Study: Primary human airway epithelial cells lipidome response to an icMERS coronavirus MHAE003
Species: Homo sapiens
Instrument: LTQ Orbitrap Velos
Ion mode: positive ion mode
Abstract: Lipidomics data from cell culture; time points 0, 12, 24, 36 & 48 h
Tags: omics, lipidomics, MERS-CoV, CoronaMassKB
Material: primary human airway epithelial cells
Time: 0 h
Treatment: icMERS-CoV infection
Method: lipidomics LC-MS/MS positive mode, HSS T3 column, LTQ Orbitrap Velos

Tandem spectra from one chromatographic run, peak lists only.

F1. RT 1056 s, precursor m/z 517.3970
peak_mz: 431.499; 487.548; 461.527; 364.413; 499.510; 390.444; 362.404; 363.413; 432.491; 500.549
Relative: 1.00; 0.42; 0.24; 0.23; 0.09; 0.06; 0.06; 0.04; 0.04; 0.02

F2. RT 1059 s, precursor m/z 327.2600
peak_mz: 169.178; 309.360; 169.790; 205.179; 267.295; 251.150; 271.293
Relative: 1.00; 0.21; 0.13; 0.08; 0.07; 0.06; 0.03

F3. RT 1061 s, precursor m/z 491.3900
peak_mz: 491.394; 379.269; 378.259; 446.338
Relative: 1.00; 0.51; 0.01; 0.01

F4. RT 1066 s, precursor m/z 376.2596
peak_mz: 358.409; 293.331; 359.298; 344.309; 331.401; 318.395; 320.377; 264.316; 346.140; 303.234; 137.182; 169.924; 275.251; 249.239; 360.247; 265.179; 303.998; 191.182
Relative: 1.00; 0.37; 0.26; 0.11; 0.10; 0.07; 0.06; 0.05; 0.05; 0.05; 0.04; 0.04; 0.04; 0.03; 0.03; 0.03; 0.03; 0.03

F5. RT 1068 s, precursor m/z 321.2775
peak_mz: 151.140; 304.242; 149.126; 123.162; 163.085; 137.142; 135.105; 260.778; 193.182
Relative: 1.00; 0.70; 0.62; 0.48; 0.43; 0.35; 0.20; 0.20; 0.17

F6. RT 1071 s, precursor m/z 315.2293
peak_mz: 165.187; 195.230; 193.208; 245.298; 187.143; 177.211; 203.034; 213.250; 117.129; 189.125; 209.241; 255.302; 227.288; 269.883; 257.176; 109.140; 261.137; 135.143
Relative: 1.00; 0.96; 0.79; 0.68; 0.60; 0.59; 0.59; 0.58; 0.57; 0.49; 0.45; 0.44; 0.44; 0.42; 0.39; 0.32; 0.32; 0.32

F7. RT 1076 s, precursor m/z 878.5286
peak_mz: 843.612; 271.128; 861.943; 385.316; 499.145; 842.207; 801.807; 229.223; 571.451; 613.464; 269.971; 457.393; 343.409; 612.562; 793.371; 860.940; 729.677; 860.279
Relative: 1.00; 0.70; 0.20; 0.19; 0.14; 0.13; 0.08; 0.07; 0.07; 0.07; 0.05; 0.05; 0.04; 0.04; 0.04; 0.04; 0.04; 0.04

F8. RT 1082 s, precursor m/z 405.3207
peak_mz: 279.293; 388.469; 389.395; 349.239; 373.704; 396.813; 360.410; 330.750; 263.321; 334.381; 343.331; 157.035
Relative: 1.00; 0.77; 0.71; 0.51; 0.32; 0.23; 0.20; 0.19; 0.18; 0.17; 0.14; 0.14

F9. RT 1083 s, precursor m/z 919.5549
peak_mz: 856.714; 901.844; 831.821; 832.832; 834.735; 902.672; 859.657; 857.755; 675.779; 810.872; 871.135; 606.416; 725.495; 883.326; 844.483; 677.682; 739.509; 861.587
Relative: 1.00; 0.72; 0.61; 0.45; 0.40; 0.31; 0.29; 0.25; 0.22; 0.21; 0.18; 0.18; 0.18; 0.18; 0.17; 0.16; 0.16; 0.15

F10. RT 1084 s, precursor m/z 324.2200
peak_mz: 308.067; 184.229; 123.123; 288.329; 268.319; 263.734; 95.117; 124.019; 169.106; 238.034; 240.269; 292.335; 267.261; 195.234; 161.177
Relative: 1.00; 0.40; 0.23; 0.22; 0.18; 0.13; 0.10; 0.10; 0.09; 0.08; 0.08; 0.07; 0.07; 0.07; 0.07

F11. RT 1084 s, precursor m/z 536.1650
peak_mz: 299.062; 281.051; 415.036; 149.045; 344.976; 133.086; 167.055; 359.028; 223.063; 221.084; 341.017; 239.109; 177.112; 102.068; 239.090; 241.122; 355.071; 326.965
Relative: 1.00; 0.51; 0.44; 0.43; 0.20; 0.19; 0.17; 0.16; 0.10; 0.10; 0.07; 0.07; 0.06; 0.04; 0.04; 0.03; 0.03; 0.03

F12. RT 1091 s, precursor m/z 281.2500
peak_mz: 264.287; 225.283; 137.157; 179.230; 151.183; 253.316; 111.120; 139.174; 135.140; 153.192; 246.281; 175.210
Relative: 1.00; 0.50; 0.48; 0.47; 0.44; 0.34; 0.32; 0.28; 0.26; 0.25; 0.20; 0.15

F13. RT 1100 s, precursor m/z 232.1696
peak_mz: 175.081; 215.250; 173.102; 146.190; 155.845; 169.210; 162.122; 172.211; 199.927; 135.099; 160.201; 153.038; 188.882
Relative: 1.00; 0.51; 0.37; 0.33; 0.26; 0.24; 0.21; 0.19; 0.17; 0.17; 0.16; 0.15; 0.07

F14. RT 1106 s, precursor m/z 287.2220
peak_mz: 163.212; 165.177; 243.280; 227.139; 232.278; 137.129; 175.985; 110.906; 241.306; 258.227; 223.155; 135.117; 271.338; 157.175; 183.142; 97.094
Relative: 1.00; 0.69; 0.34; 0.32; 0.27; 0.25; 0.23; 0.22; 0.16; 0.12; 0.11; 0.09; 0.07; 0.07; 0.07; 0.07

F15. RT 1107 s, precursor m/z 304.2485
peak_mz: 248.208; 276.316; 244.310; 215.211; 217.256; 218.231; 220.229; 245.150; 135.135; 149.171; 277.111; 194.222; 234.117; 193.078; 140.178; 128.939; 235.176; 194.843
Relative: 1.00; 0.59; 0.59; 0.38; 0.29; 0.29; 0.28; 0.26; 0.25; 0.25; 0.24; 0.23; 0.19; 0.15; 0.12; 0.12; 0.11; 0.09

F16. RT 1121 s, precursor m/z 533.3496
peak_mz: 515.546; 516.545; 473.374; 497.597; 514.543; 457.542; 524.970; 501.324; 475.489; 487.528; 459.468; 436.911; 477.399; 251.228; 450.833; 476.515; 489.521; 397.432
Relative: 1.00; 0.35; 0.30; 0.18; 0.18; 0.15; 0.15; 0.13; 0.13; 0.10; 0.09; 0.08; 0.08; 0.08; 0.07; 0.07; 0.07; 0.07

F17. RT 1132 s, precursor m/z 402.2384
peak_mz: 318.368; 385.453; 345.407; 356.433; 342.422; 358.271; 346.413; 370.178; 317.333; 231.273; 374.460; 175.089; 319.173; 279.311; 344.280; 316.270; 189.216
Relative: 1.00; 0.37; 0.17; 0.10; 0.09; 0.09; 0.08; 0.07; 0.05; 0.05; 0.05; 0.05; 0.04; 0.04; 0.04; 0.04; 0.04

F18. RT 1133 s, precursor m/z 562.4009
peak_mz: 544.580; 553.496; 545.576; 554.172; 433.387; 496.164; 504.533; 543.717; 454.689; 503.593; 499.531; 517.577; 418.449; 313.237; 527.645; 495.518; 500.899; 530.594
Relative: 1.00; 0.91; 0.78; 0.27; 0.13; 0.12; 0.12; 0.12; 0.11; 0.10; 0.09; 0.09; 0.08; 0.07; 0.07; 0.07; 0.06; 0.06

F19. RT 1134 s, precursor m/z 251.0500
peak_mz: 194.181; 215.267; 195.197; 139.159; 175.191; 165.146; 205.253; 163.150; 97.051; 223.281; 133.175; 190.246; 127.172; 140.052
Relative: 1.00; 0.42; 0.40; 0.35; 0.32; 0.31; 0.31; 0.26; 0.18; 0.11; 0.11; 0.11; 0.08; 0.07

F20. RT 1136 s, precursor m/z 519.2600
peak_mz: 459.410; 460.398; 501.560; 407.463; 461.426; 502.527
Relative: 1.00; 0.62; 0.10; 0.05; 0.05; 0.02

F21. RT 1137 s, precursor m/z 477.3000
peak_mz: 421.374; 420.389; 365.279; 459.479; 419.328; 364.317; 422.202; 460.373
Relative: 1.00; 0.41; 0.10; 0.06; 0.06; 0.05; 0.03; 0.02

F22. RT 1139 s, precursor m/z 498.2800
peak_mz: 441.377; 442.351; 184.121; 480.504; 185.083; 186.123
Relative: 1.00; 0.44; 0.15; 0.13; 0.06; 0.03

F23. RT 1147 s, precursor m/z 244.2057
peak_mz: 227.199; 226.270; 209.229; 184.067; 216.224; 149.188; 181.186; 202.112; 202.956; 133.106
Relative: 1.00; 0.63; 0.49; 0.11; 0.05; 0.04; 0.03; 0.03; 0.03; 0.03

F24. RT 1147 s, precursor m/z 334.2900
peak_mz: 131.164; 113.152; 212.270; 95.122; 111.146; 109.129; 149.175; 274.295; 192.198; 220.241; 298.361
Relative: 1.00; 0.42; 0.09; 0.06; 0.05; 0.05; 0.04; 0.03; 0.03; 0.03; 0.03

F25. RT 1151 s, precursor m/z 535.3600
peak_mz: 475.408; 517.619; 476.479; 439.022; 477.549; 447.062; 518.531; 516.758; 199.236; 503.446; 455.890; 438.063; 479.421; 526.584; 419.363; 394.864; 430.153; 499.669
Relative: 1.00; 0.20; 0.09; 0.08; 0.06; 0.05; 0.05; 0.05; 0.04; 0.04; 0.04; 0.04; 0.03; 0.03; 0.03; 0.03; 0.03; 0.03

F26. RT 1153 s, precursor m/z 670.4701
peak_mz: 196.181; 653.526; 195.082; 652.678; 610.516; 611.610; 635.793; 652.011; 612.644; 607.567; 638.591; 594.091; 572.718; 432.398; 594.824; 604.882; 654.561; 628.516
Relative: 1.00; 0.96; 0.63; 0.58; 0.28; 0.25; 0.25; 0.24; 0.24; 0.22; 0.20; 0.15; 0.13; 0.12; 0.12; 0.10; 0.09; 0.09

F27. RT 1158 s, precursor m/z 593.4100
peak_mz: 535.489; 584.823; 534.560; 575.549; 576.577; 533.499; 582.214; 561.553; 473.521; 517.577; 481.557; 548.598; 537.425; 557.556; 404.148; 505.581; 413.794; 255.278
Relative: 1.00; 0.20; 0.20; 0.17; 0.09; 0.09; 0.09; 0.05; 0.05; 0.05; 0.04; 0.04; 0.04; 0.04; 0.03; 0.03; 0.03; 0.03

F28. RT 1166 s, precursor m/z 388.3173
peak_mz: 371.357; 370.453; 332.388; 352.368; 304.323; 329.332; 328.329; 372.264; 314.289; 257.277; 309.675; 274.312; 365.804; 358.299; 283.221; 298.091; 345.325; 356.395
Relative: 1.00; 0.79; 0.31; 0.23; 0.06; 0.06; 0.06; 0.04; 0.04; 0.04; 0.04; 0.04; 0.04; 0.03; 0.03; 0.03; 0.03; 0.03

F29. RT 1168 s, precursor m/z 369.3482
peak_mz: 351.426; 352.430; 327.380; 323.044; 313.387; 295.274; 247.253; 299.319; 285.291; 257.232; 149.152; 231.228; 123.161; 265.256; 209.236; 328.377; 310.382; 325.251
Relative: 1.00; 0.38; 0.13; 0.12; 0.09; 0.09; 0.08; 0.05; 0.05; 0.04; 0.04; 0.04; 0.04; 0.04; 0.03; 0.03; 0.03; 0.03

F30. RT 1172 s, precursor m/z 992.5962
peak_mz: 271.173; 957.946; 385.243; 957.228; 571.470; 498.588; 499.513; 457.501; 871.677; 907.647; 613.389; 229.275; 726.428; 685.750; 974.598; 727.672; 930.002; 915.912
Relative: 1.00; 0.99; 0.37; 0.34; 0.22; 0.18; 0.16; 0.14; 0.13; 0.13; 0.13; 0.12; 0.11; 0.09; 0.09; 0.08; 0.08; 0.07

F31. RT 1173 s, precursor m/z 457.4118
peak_mz: 399.448; 439.428; 440.423; 401.422; 397.297; 412.479; 394.477; 421.470; 415.487; 425.479; 372.306; 383.392; 339.364; 413.448; 317.284; 373.368; 355.287; 381.469
Relative: 1.00; 0.66; 0.25; 0.21; 0.20; 0.16; 0.16; 0.11; 0.10; 0.09; 0.06; 0.06; 0.06; 0.06; 0.05; 0.05; 0.05; 0.04

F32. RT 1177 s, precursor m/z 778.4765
peak_mz: 115.075; 97.065; 189.094; 157.086; 231.104; 229.143
Relative: 1.00; 0.04; 0.03; 0.03; 0.03; 0.02

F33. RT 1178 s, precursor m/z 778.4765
peak_mz: 729.666; 271.250; 157.077; 760.783; 728.850; 761.833; 385.324; 229.238; 499.421; 746.603; 693.730; 615.504; 403.461; 687.584; 231.250; 573.496; 459.461; 457.475
Relative: 1.00; 0.79; 0.75; 0.26; 0.25; 0.20; 0.18; 0.17; 0.13; 0.09; 0.08; 0.07; 0.06; 0.06; 0.06; 0.05; 0.05; 0.05

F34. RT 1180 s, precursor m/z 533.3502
peak_mz: 515.574; 525.075; 477.433; 516.563; 255.310; 473.424; 421.314; 514.930; 361.355; 475.429; 257.230; 433.062; 491.439; 470.513; 497.565; 471.432; 457.514; 375.434
Relative: 1.00; 0.78; 0.57; 0.53; 0.49; 0.40; 0.25; 0.21; 0.18; 0.18; 0.17; 0.16; 0.16; 0.14; 0.14; 0.14; 0.13; 0.13

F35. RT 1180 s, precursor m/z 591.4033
peak_mz: 533.475; 574.558; 573.584; 580.011; 534.134; 531.408; 477.538; 532.186
Relative: 1.00; 0.12; 0.08; 0.04; 0.03; 0.03; 0.02; 0.02

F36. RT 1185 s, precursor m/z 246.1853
peak_mz: 228.276; 189.220; 214.263; 174.201; 201.256; 176.146; 154.119; 188.164; 185.164; 171.176; 211.192; 163.097; 105.128; 232.966; 205.095; 145.151; 215.144; 152.158
Relative: 1.00; 0.23; 0.20; 0.20; 0.20; 0.14; 0.12; 0.11; 0.10; 0.08; 0.07; 0.07; 0.07; 0.06; 0.06; 0.05; 0.05; 0.04

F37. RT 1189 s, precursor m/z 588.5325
peak_mz: 481.337; 481.996; 364.426; 477.558; 140.171; 475.750; 570.590; 571.529; 528.339; 450.469; 543.557; 472.871; 577.228; 525.572; 473.522; 463.734; 503.740; 580.035
Relative: 1.00; 0.33; 0.23; 0.21; 0.16; 0.13; 0.10; 0.10; 0.09; 0.08; 0.06; 0.06; 0.04; 0.04; 0.04; 0.04; 0.04; 0.04

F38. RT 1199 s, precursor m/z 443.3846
peak_mz: 425.508; 426.511; 398.451; 387.355; 383.433; 299.346; 249.237; 359.369; 411.418; 355.367; 416.141; 263.279; 413.488; 367.162; 435.105; 279.295; 427.421; 271.333
Relative: 1.00; 0.37; 0.34; 0.20; 0.19; 0.12; 0.11; 0.09; 0.09; 0.08; 0.08; 0.06; 0.06; 0.06; 0.06; 0.05; 0.05; 0.05

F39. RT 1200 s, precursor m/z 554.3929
peak_mz: 496.595; 537.582; 536.315; 481.245; 314.244; 509.531; 519.614; 491.491; 255.246; 494.492; 181.114; 498.480; 524.578; 508.599; 184.194; 479.421; 437.505; 463.487
Relative: 1.00; 0.65; 0.23; 0.14; 0.11; 0.09; 0.07; 0.07; 0.05; 0.05; 0.04; 0.04; 0.03; 0.03; 0.03; 0.03; 0.03; 0.03

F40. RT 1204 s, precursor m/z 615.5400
peak_mz: 503.584; 476.573; 460.551; 604.561; 598.609; 364.407; 504.435; 140.123; 597.610
Relative: 1.00; 0.35; 0.06; 0.05; 0.04; 0.04; 0.02; 0.02; 0.02

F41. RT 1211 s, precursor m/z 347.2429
peak_mz: 291.231; 235.270; 291.955; 330.399; 207.192; 123.163
Relative: 1.00; 0.18; 0.11; 0.05; 0.03; 0.02

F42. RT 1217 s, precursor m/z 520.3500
peak_mz: 363.172; 419.234; 475.297; 307.109; 520.353; 461.256
Relative: 1.00; 0.91; 0.29; 0.05; 0.03; 0.03

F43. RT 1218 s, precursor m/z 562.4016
peak_mz: 544.694; 499.576; 475.481; 543.697; 545.625; 517.532; 450.509; 432.813; 502.520; 527.534; 526.522; 504.585; 498.548; 516.612; 476.691; 515.544; 501.571; 506.498
Relative: 1.00; 0.57; 0.56; 0.47; 0.47; 0.46; 0.40; 0.39; 0.26; 0.24; 0.24; 0.24; 0.23; 0.23; 0.20; 0.17; 0.16; 0.15

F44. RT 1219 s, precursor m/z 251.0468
peak_mz: 167.179; 125.160; 124.088; 152.106; 192.064; 178.131; 173.113; 167.913
Relative: 1.00; 0.26; 0.23; 0.18; 0.12; 0.10; 0.10; 0.09

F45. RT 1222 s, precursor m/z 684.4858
peak_mz: 359.028; 355.069; 341.017; 221.084; 225.042; 429.089; 149.045; 285.010; 255.231; 239.095; 256.234; 299.061; 611.326; 281.051; 167.056; 223.062; 400.977; 257.238
Relative: 1.00; 0.52; 0.49; 0.39; 0.29; 0.28; 0.25; 0.23; 0.20; 0.20; 0.17; 0.15; 0.12; 0.10; 0.09; 0.08; 0.07; 0.06

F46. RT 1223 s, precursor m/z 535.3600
peak_mz: 493.147; 184.074; 363.167; 251.041; 437.088; 479.133; 419.924; 147.189; 178.185; 116.907; 529.171; 171.805; 397.936
Relative: 1.00; 0.60; 0.54; 0.39; 0.31; 0.29; 0.26; 0.24; 0.22; 0.21; 0.21; 0.21; 0.19

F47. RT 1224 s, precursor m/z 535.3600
peak_mz: 475.479; 517.660; 476.455; 527.023; 479.457; 493.425; 518.568; 499.686; 448.522; 477.546; 516.568; 503.577; 473.767
Relative: 1.00; 0.13; 0.10; 0.08; 0.06; 0.05; 0.05; 0.05; 0.04; 0.03; 0.03; 0.02; 0.02

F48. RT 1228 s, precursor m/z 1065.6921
peak_mz: 1048.029; 882.813; 933.747; 960.909; 1005.966; 928.081; 1033.822; 799.958; 1027.694; 1030.891; 703.764; 980.800; 763.224; 519.543; 766.649; 907.935; 701.711; 569.907
Relative: 1.00; 0.84; 0.82; 0.74; 0.71; 0.70; 0.59; 0.58; 0.57; 0.56; 0.56; 0.53; 0.52; 0.50; 0.49; 0.46; 0.44; 0.42

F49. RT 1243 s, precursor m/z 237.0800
peak_mz: 195.050; 219.261; 177.207; 179.177; 140.154; 220.109; 180.186; 154.204; 149.146; 135.094
Relative: 1.00; 0.34; 0.05; 0.05; 0.04; 0.04; 0.04; 0.03; 0.03; 0.02

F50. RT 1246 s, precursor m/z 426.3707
peak_mz: 409.444; 367.384; 408.479; 366.423; 297.274; 265.326; 283.306; 255.237; 391.481; 368.322; 325.367; 227.258; 304.338; 370.413; 241.172; 394.471; 410.219; 303.316
Relative: 1.00; 0.88; 0.61; 0.18; 0.17; 0.16; 0.16; 0.14; 0.12; 0.10; 0.08; 0.07; 0.07; 0.07; 0.06; 0.06; 0.06; 0.04

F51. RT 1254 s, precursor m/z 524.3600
peak_mz: 184.073; 104.107; 185.077; 167.980; 463.219; 186.077; 185.990; 481.229; 105.110; 524.359; 506.351; 124.937; 255.231; 327.228; 106.111
Relative: 1.00; 0.45; 0.40; 0.39; 0.26; 0.25; 0.21; 0.18; 0.16; 0.13; 0.08; 0.06; 0.04; 0.02; 0.02

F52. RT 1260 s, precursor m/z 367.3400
peak_mz: 245.294; 255.286; 297.330; 271.306; 135.163; 109.051; 137.182; 159.207; 325.674; 275.296; 267.282
Relative: 1.00; 0.35; 0.27; 0.21; 0.19; 0.16; 0.11; 0.11; 0.07; 0.07; 0.07

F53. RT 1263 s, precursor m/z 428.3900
peak_mz: 411.458; 410.485; 285.139; 319.024; 383.442; 341.256; 270.295; 382.404; 209.037; 396.419; 269.302; 325.262; 392.365; 316.365; 372.362; 393.443; 409.819; 287.359
Relative: 1.00; 0.96; 0.83; 0.50; 0.42; 0.33; 0.30; 0.19; 0.16; 0.14; 0.14; 0.13; 0.12; 0.10; 0.10; 0.10; 0.10; 0.10

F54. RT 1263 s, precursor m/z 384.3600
peak_mz: 367.399; 255.227; 366.450; 227.214; 103.084; 175.186; 342.323; 352.431; 310.341; 341.412; 171.134; 303.306; 354.777
Relative: 1.00; 0.97; 0.85; 0.32; 0.17; 0.10; 0.05; 0.04; 0.03; 0.03; 0.03; 0.03; 0.02

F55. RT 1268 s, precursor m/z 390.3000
peak_mz: 372.461; 373.384; 306.329; 334.383; 307.321; 371.369; 361.249; 150.157; 374.251; 264.261; 233.107; 292.268; 304.247; 241.306; 255.089; 268.283; 177.193; 124.144
Relative: 1.00; 0.43; 0.25; 0.15; 0.06; 0.06; 0.04; 0.04; 0.03; 0.03; 0.03; 0.03; 0.03; 0.03; 0.03; 0.03; 0.03; 0.03

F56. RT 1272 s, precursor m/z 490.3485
peak_mz: 351.425; 472.530; 473.430; 239.269; 445.511; 481.709; 417.441; 432.478; 430.511; 444.476; 352.220; 427.448; 455.484; 379.372
Relative: 1.00; 0.15; 0.10; 0.05; 0.03; 0.03; 0.03; 0.03; 0.03; 0.03; 0.03; 0.03; 0.02; 0.02

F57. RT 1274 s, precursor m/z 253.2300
peak_mz: 196.253; 138.134; 180.216; 236.251; 195.085; 139.182; 211.201; 140.158; 197.076; 182.001; 237.147; 152.183
Relative: 1.00; 0.81; 0.63; 0.51; 0.32; 0.30; 0.19; 0.17; 0.12; 0.10; 0.06; 0.02

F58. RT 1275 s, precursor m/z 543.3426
peak_mz: 283.263; 215.127; 284.266; 216.130; 142.939
Relative: 1.00; 0.98; 0.20; 0.12; 0.03

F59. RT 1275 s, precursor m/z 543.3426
peak_mz: 215.254; 525.549; 526.446; 483.491; 485.557; 482.468; 524.680; 430.515; 499.462; 508.591; 498.714; 467.495; 531.646; 423.467; 453.316; 459.493; 484.485; 511.499
Relative: 1.00; 0.56; 0.27; 0.15; 0.15; 0.13; 0.10; 0.09; 0.08; 0.08; 0.07; 0.06; 0.06; 0.06; 0.06; 0.06; 0.06; 0.05

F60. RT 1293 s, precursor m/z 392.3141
peak_mz: 262.178; 392.315; 276.194; 221.175; 374.303; 250.178; 178.120; 164.105; 192.136; 94.026; 150.089; 290.209; 308.197; 136.073; 108.042; 206.151; 220.167; 122.058
Relative: 1.00; 0.69; 0.56; 0.47; 0.31; 0.25; 0.22; 0.22; 0.21; 0.20; 0.17; 0.16; 0.14; 0.13; 0.08; 0.08; 0.07; 0.07

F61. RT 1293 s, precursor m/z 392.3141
peak_mz: 374.463; 250.302; 220.242; 264.323; 238.298; 290.351; 192.231; 251.031; 149.152; 150.143; 263.287; 164.045
Relative: 1.00; 0.42; 0.15; 0.07; 0.06; 0.04; 0.03; 0.03; 0.03; 0.02; 0.02; 0.02

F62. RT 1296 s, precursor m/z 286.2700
peak_mz: 255.232; 286.274; 258.279; 268.263; 268.300; 95.086; 267.287; 109.101; 255.292; 255.282
Relative: 1.00; 0.62; 0.14; 0.07; 0.05; 0.03; 0.03; 0.02; 0.02; 0.02

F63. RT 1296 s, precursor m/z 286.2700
peak_mz: 269.257; 256.243; 76.108; 243.204; 167.160; 226.242; 187.200; 254.248; 180.180; 159.094; 213.928; 189.215; 225.167; 223.251; 241.252; 216.276; 210.212; 231.115
Relative: 1.00; 0.46; 0.27; 0.13; 0.11; 0.08; 0.08; 0.06; 0.06; 0.05; 0.05; 0.05; 0.05; 0.05; 0.04; 0.04; 0.04; 0.04

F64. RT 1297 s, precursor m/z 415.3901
peak_mz: 397.416; 228.280; 359.332; 226.284; 398.401; 293.303; 370.436; 355.344; 356.384; 327.312; 357.405; 369.457; 315.249; 341.184; 384.716; 167.174; 198.196; 255.304
Relative: 1.00; 0.23; 0.20; 0.18; 0.17; 0.15; 0.15; 0.13; 0.07; 0.07; 0.07; 0.07; 0.06; 0.04; 0.04; 0.04; 0.04; 0.04

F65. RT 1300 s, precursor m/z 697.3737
peak_mz: 255.232; 639.320; 611.327; 577.517; 269.247; 369.182; 103.039; 256.235; 697.371; 599.500; 583.263; 603.194; 120.967; 133.086; 433.156; 270.251; 184.073; 425.672
Relative: 1.00; 0.75; 0.41; 0.31; 0.29; 0.29; 0.27; 0.27; 0.20; 0.16; 0.14; 0.13; 0.11; 0.10; 0.10; 0.09; 0.08; 0.06

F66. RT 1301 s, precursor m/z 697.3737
peak_mz: 639.487; 679.661; 599.736; 680.729; 255.288; 610.647; 637.428; 679.020; 577.666; 665.659; 640.375; 593.821
Relative: 1.00; 0.17; 0.16; 0.11; 0.06; 0.05; 0.05; 0.04; 0.03; 0.02; 0.02; 0.02

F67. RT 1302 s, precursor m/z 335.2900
peak_mz: 123.162; 279.341; 151.138; 149.118; 221.275; 265.311; 137.167; 209.241; 179.221; 219.225; 191.137; 135.144; 121.157; 261.270; 177.124
Relative: 1.00; 0.88; 0.74; 0.73; 0.70; 0.67; 0.50; 0.40; 0.38; 0.38; 0.38; 0.37; 0.30; 0.25; 0.21

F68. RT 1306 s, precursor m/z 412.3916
peak_mz: 395.457; 394.450; 377.467; 300.285; 396.338; 197.242; 356.345; 285.292; 370.312; 371.280; 355.380; 381.768; 353.379; 267.251; 404.114; 193.222; 290.200
Relative: 1.00; 0.69; 0.05; 0.04; 0.04; 0.03; 0.03; 0.03; 0.03; 0.03; 0.03; 0.03; 0.03; 0.02; 0.02; 0.02; 0.02

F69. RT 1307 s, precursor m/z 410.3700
peak_mz: 353.413; 252.282; 354.426; 364.371; 209.264; 363.414; 378.440; 382.669; 184.079; 138.161; 156.081; 291.333; 149.885; 266.288; 265.224; 256.712; 309.667; 254.315
Relative: 1.00; 0.64; 0.63; 0.62; 0.54; 0.38; 0.37; 0.37; 0.35; 0.33; 0.29; 0.28; 0.28; 0.27; 0.27; 0.26; 0.25; 0.25

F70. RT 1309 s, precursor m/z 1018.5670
peak_mz: 777.699; 1001.938; 833.666; 549.612; 933.747; 1000.809; 493.559; 984.013; 917.895; 283.298; 871.694; 703.689; 930.846; 269.300; 958.619; 988.448; 931.688; 909.958
Relative: 1.00; 0.76; 0.66; 0.55; 0.52; 0.45; 0.40; 0.26; 0.18; 0.14; 0.13; 0.12; 0.12; 0.12; 0.11; 0.11; 0.11; 0.10

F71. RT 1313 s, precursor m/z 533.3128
peak_mz: 116.107; 123.117; 136.052; 497.356; 421.317; 210.185; 470.335; 227.212; 379.316; 439.315; 467.342; 184.073; 142.123; 100.076; 151.073; 218.130; 371.162; 198.185
Relative: 1.00; 0.16; 0.13; 0.12; 0.11; 0.11; 0.10; 0.06; 0.05; 0.04; 0.04; 0.03; 0.03; 0.03; 0.03; 0.03; 0.03; 0.03

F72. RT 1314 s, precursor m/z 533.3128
peak_mz: 497.567; 515.608; 516.522; 475.574; 473.552; 487.651; 489.509; 477.482; 524.534; 514.617; 498.542; 501.703; 488.581; 459.499; 502.676; 474.570; 476.552; 470.559
Relative: 1.00; 0.32; 0.13; 0.11; 0.11; 0.05; 0.05; 0.05; 0.05; 0.04; 0.04; 0.04; 0.04; 0.04; 0.04; 0.04; 0.04; 0.03

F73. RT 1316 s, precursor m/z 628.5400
peak_mz: 583.517; 460.412; 628.540; 140.144; 124.112
Relative: 1.00; 0.45; 0.12; 0.02; 0.02

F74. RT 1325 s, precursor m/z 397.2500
peak_mz: 379.407; 341.398; 365.362; 287.154; 380.397; 361.418; 355.428; 271.203; 235.266; 368.428; 267.259; 367.371; 285.320; 231.247; 340.725; 325.403; 132.178; 364.670
Relative: 1.00; 0.27; 0.25; 0.22; 0.12; 0.09; 0.07; 0.07; 0.06; 0.06; 0.05; 0.05; 0.05; 0.04; 0.04; 0.04; 0.04; 0.04
